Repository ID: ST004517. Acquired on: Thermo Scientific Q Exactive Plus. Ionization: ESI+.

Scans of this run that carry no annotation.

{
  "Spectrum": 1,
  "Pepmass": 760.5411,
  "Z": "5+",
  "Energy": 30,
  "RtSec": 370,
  "peaks": [[377.3015,11],[406.8040,11],[760.5428,100],[922.4089,18],[1393.7289,15],[1798.2675,15],[2546.6062,15],[3729.8584,17]]
}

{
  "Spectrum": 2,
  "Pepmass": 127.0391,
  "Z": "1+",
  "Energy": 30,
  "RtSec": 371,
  "peaks": [[63.4778,58],[70.2678,100],[77.2217,50],[77.8289,51],[84.0207,57],[84.6442,58],[90.4301,56],[96.0117,56],[101.8368,59],[124.9960,47]]
}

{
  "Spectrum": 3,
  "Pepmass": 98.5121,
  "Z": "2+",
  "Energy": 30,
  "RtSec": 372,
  "peaks": [[53.3397,6],[55.0549,17],[57.0341,7],[57.9354,13],[70.0658,10],[71.0497,7],[72.9376,10],[77.9994,5],[79.0546,28],[81.0702,100],[87.0042,22],[88.0046,9],[96.0093,10],[96.4000,5],[98.5121,11],[113.9640,14],[115.9638,7],[119.5102,6],[124.0096,5],[131.9746,12],[154.9904,5],[160.1539,5]]
}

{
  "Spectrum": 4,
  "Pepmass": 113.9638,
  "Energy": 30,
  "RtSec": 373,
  "peaks": [[53.5836,24],[67.6159,23],[68.6721,100],[73.6197,26],[96.3863,28],[97.4268,59],[111.6877,25]]
}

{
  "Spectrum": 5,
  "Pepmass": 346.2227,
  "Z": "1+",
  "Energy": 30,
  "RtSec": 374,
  "peaks": [[84.0811,33],[86.0968,70],[187.1443,100],[215.1397,65],[313.1630,26]]
}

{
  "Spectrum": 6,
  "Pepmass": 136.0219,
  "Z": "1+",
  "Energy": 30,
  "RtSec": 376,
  "peaks": [[62.7012,21],[68.6430,100],[69.4952,27],[85.1219,24],[97.4218,26],[97.4271,43],[136.0218,50]]
}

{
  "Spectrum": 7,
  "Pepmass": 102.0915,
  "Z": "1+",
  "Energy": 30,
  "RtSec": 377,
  "peaks": [[50.3615,80],[54.2874,75],[55.6342,91],[70.6012,100],[80.1078,86],[86.7415,81],[90.2809,80]]
}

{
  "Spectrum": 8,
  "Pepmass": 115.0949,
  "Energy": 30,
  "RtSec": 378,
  "peaks": [[57.6459,35],[68.3486,100],[68.3525,69],[72.4868,34],[89.1181,29],[97.4219,46],[97.4271,43]]
}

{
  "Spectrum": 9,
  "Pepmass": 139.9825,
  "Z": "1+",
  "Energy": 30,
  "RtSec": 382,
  "peaks": [[67.9900,100],[67.9940,40],[69.9611,19],[116.9661,68],[139.9820,50]]
}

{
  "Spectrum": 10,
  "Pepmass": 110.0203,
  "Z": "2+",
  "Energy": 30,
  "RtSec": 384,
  "peaks": [[50.1424,70],[51.8889,89],[55.9676,71],[60.8103,66],[69.9916,100],[89.5211,74],[97.4276,78],[98.1227,75],[111.5869,79],[134.2301,85],[151.8882,76],[169.0834,70],[201.9055,97]]
}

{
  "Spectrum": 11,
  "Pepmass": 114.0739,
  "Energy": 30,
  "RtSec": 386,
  "peaks": [[68.2894,100],[74.7619,21],[97.4242,63],[105.8460,22]]
}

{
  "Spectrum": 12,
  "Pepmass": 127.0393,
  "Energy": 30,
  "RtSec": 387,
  "peaks": [[51.6144,19],[55.4399,21],[55.5326,20],[68.2995,100],[86.1664,18],[97.4252,58]]
}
